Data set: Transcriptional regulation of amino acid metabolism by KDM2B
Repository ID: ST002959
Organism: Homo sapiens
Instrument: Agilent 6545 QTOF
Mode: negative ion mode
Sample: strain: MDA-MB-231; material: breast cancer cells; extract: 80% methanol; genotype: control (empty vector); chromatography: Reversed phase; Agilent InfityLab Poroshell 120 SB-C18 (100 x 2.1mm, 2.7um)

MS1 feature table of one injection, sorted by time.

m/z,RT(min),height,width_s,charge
607.021,14.14,4.9e4,5,-
639.030,14.14,4.6e4,57,-
416.998,14.15,8.7e4,26,-
639.068,14.15,3.8e4,12,-
517.012,14.16,1.2e5,111,1
346.177,14.16,1.1e5,4,-
479.014,14.16,1.0e5,35,-
375.007,14.16,7.5e4,16,-
265.142,14.16,7.5e4,5,-
397.011,14.16,6.9e4,9,-
356.998,14.16,6.1e4,51,-
427.002,14.17,8.0e4,61,1
333.038,14.17,6.3e4,19,-
424.119,14.18,2.1e5,5,1
297.117,14.18,1.9e5,6,1
470.124,14.19,4.5e4,4,-
349.056,14.20,7.9e4,61,-
263.165,14.20,6.0e4,5,-
329.197,14.20,3.9e4,13,-
360.991,14.21,7.0e4,9,-
540.992,14.21,6.8e4,5,-
607.061,14.21,4.8e4,4,-
163.039,14.22,6.6e4,17,-
641.025,14.22,4.7e4,11,-
428.999,14.23,6.4e4,8,-
314.988,14.23,4.3e4,16,-
723.049,14.23,4.1e4,3,-
555.007,14.24,1.5e5,80,-
579.029,14.24,1.4e5,99,-
513.018,14.24,9.2e4,7,-
475.001,14.24,7.8e4,7,-
463.020,14.24,7.1e4,5,-
406.995,14.24,6.9e4,28,-
609.020,14.24,6.6e4,56,-
376.985,14.24,5.5e4,8,-
355.000,14.25,1.0e5,10,-
615.010,14.25,1.0e5,5,-
593.045,14.25,8.4e4,86,-
535.022,14.25,8.3e4,5,-
571.040,14.25,5.4e4,5,-
657.060,14.25,5.4e4,46,-
301.166,14.25,4.2e4,4,-
569.024,14.26,2.0e5,89,-
583.041,14.26,1.5e5,88,-
339.163,14.26,1.4e5,9,1
549.017,14.26,1.2e5,115,-
545.042,14.26,8.6e4,25,1
572.999,14.26,8.6e4,57,-
392.998,14.26,7.8e4,17,-
397.011,14.26,6.6e4,7,-
539.033,14.26,6.5e4,11,-
649.033,14.26,4.1e4,46,-
287.223,14.27,9.1e4,5,1
457.010,14.27,8.5e4,73,-
585.019,14.27,7.2e4,109,-
589.032,14.27,6.6e4,104,-
330.049,14.27,5.4e4,262,-
645.039,14.27,5.1e4,4,-
365.024,14.28,5.3e4,4,-
647.015,14.29,6.5e4,22,-
625.052,14.30,6.4e4,68,-
679.061,14.30,4.7e4,7,-
286.996,14.30,4.2e4,7,-
655.042,14.30,3.6e4,10,-
453.287,14.30,1.5e5,6,1
471.008,14.30,8.8e4,29,-
575.052,14.30,6.6e4,15,-
259.192,14.32,4.2e4,6,-
201.149,14.33,1.9e5,5,1
591.028,14.33,6.6e4,82,-
361.010,14.33,6.2e4,13,-
607.021,14.33,5.5e4,77,-
559.022,14.34,8.6e4,86,-
481.011,14.34,7.1e4,4,-
227.165,14.34,6.3e4,5,-
575.015,14.34,5.9e4,7,-
287.040,14.34,4.6e4,3,-
629.026,14.35,9.2e4,85,1
433.011,14.35,8.0e4,4,-
535.002,14.35,7.5e4,6,-
540.992,14.35,6.8e4,6,-
442.996,14.35,6.1e4,5,-
333.038,14.35,5.7e4,12,-
531.028,14.36,1.2e5,90,-
405.016,14.36,1.1e5,46,-
527.015,14.36,9.5e4,104,-
511.021,14.36,9.4e4,53,-
529.031,14.36,9.2e4,4,-
463.001,14.36,7.8e4,40,-
543.026,14.36,7.7e4,4,-
428.999,14.36,6.6e4,15,-
301.121,14.36,6.4e4,6,-
556.012,14.36,3.7e4,24,-
633.037,14.37,1.1e5,68,1
395.244,14.37,8.6e4,4,-
374.988,14.37,5.8e4,10,-
709.031,14.37,4.6e4,9,-
185.006,14.37,4.0e4,154,-
365.005,14.38,4.3e4,14,-
447.135,14.40,1.1e5,6,-
529.011,14.40,9.9e4,9,-
360.991,14.40,5.4e4,9,-
253.010,14.40,3.6e4,16,-
581.023,14.41,9.9e4,68,-
283.192,14.41,5.9e4,8,-
357.228,14.41,5.8e4,8,-
639.028,14.41,4.3e4,30,-
727.023,14.41,3.6e4,24,-
327.164,14.42,1.5e5,16,-
385.011,14.42,6.1e4,10,-
238.995,14.42,4.1e4,52,-
565.049,14.43,1.3e5,26,-
390.240,14.43,1.1e5,4,-
389.005,14.43,7.0e4,32,-
395.013,14.43,6.9e4,6,-
643.042,14.43,6.8e4,66,1
331.249,14.43,4.1e4,5,-
453.287,14.44,2.8e5,5,1
458.989,14.44,6.3e4,4,-
375.007,14.44,4.8e4,8,-
641.026,14.44,3.7e4,10,-
241.145,14.45,5.9e4,7,-
285.207,14.46,1.3e5,9,-
311.223,14.46,5.7e4,7,-
229.180,14.46,5.5e4,4,-
289.073,14.47,8.2e4,67,-
363.007,14.47,5.4e4,4,-
213.149,14.47,4.6e4,5,-
376.985,14.47,4.1e4,8,-
601.030,14.48,1.7e5,66,-
392.998,14.48,7.7e4,20,-
433.011,14.48,6.9e4,5,-
539.015,14.48,6.6e4,2,-
575.016,14.48,6.6e4,4,-
249.149,14.48,6.2e4,3,-
396.991,14.48,5.7e4,43,-
627.049,14.48,4.6e4,10,-
301.012,14.48,4.1e4,5,-
162.982,14.49,5.8e4,4,-
293.140,14.49,5.2e4,4,-
689.025,14.49,4.3e4,26,-
324.991,14.49,4.2e4,33,-
611.035,14.50,9.3e4,80,-
553.013,14.50,8.5e4,119,-
595.043,14.50,7.1e4,43,-
287.040,14.50,4.9e4,4,-
296.617,14.50,4.9e4,51,-
635.015,14.50,4.7e4,70,-
380.998,14.50,4.7e4,6,-
540.992,14.51,7.3e4,13,-
430.995,14.51,7.0e4,4,-
647.014,14.51,6.8e4,8,-
351.182,14.51,6.5e4,5,-
621.077,14.51,3.7e4,5,-
289.087,14.53,1.5e5,3,-
329.197,14.53,9.3e4,3,-
649.033,14.53,4.4e4,13,-
699.029,14.53,3.9e4,19,-
407.077,14.54,1.3e5,5,-
189.931,14.54,6.6e4,6,-
381.018,14.55,5.9e4,34,-
371.014,14.55,5.2e4,4,-
345.061,14.55,5.2e4,186,-
651.028,14.56,1.2e5,67,-
495.007,14.56,9.4e4,41,-
535.002,14.56,8.1e4,31,-
675.050,14.56,6.8e4,45,-
194.030,14.56,6.4e4,160,-
229.144,14.56,4.2e4,5,-
374.989,14.56,4.1e4,3,-
455.096,14.57,2.1e5,3,1
417.059,14.57,1.9e5,4,1
619.020,14.57,1.4e5,76,-
597.018,14.57,1.2e5,88,-
563.033,14.57,1.1e5,81,-
454.100,14.57,1.1e5,3,-
411.089,14.57,8.7e4,3,1
539.033,14.57,6.7e4,6,-
627.027,14.57,5.7e4,6,-
161.044,14.57,5.0e4,11,-
667.022,14.57,4.9e4,17,-
146.011,14.57,3.6e4,14,-
695.015,14.57,3.6e4,16,-
301.202,14.58,1.1e5,5,1
615.049,14.58,1.1e5,66,-
567.008,14.58,9.3e4,60,1
599.015,14.58,8.7e4,64,-
613.032,14.58,8.2e4,69,1
577.012,14.58,7.7e4,49,-
431.014,14.58,7.5e4,7,-
661.032,14.58,7.3e4,73,-
335.073,14.58,5.5e4,8,-
363.007,14.58,4.6e4,4,-
238.072,14.58,4.5e4,4,-
671.036,14.58,4.1e4,43,-
587.014,14.59,1.5e5,77,1
451.002,14.59,9.3e4,37,-
497.005,14.59,8.7e4,4,-
665.044,14.59,8.3e4,53,-
647.056,14.59,7.7e4,4,-
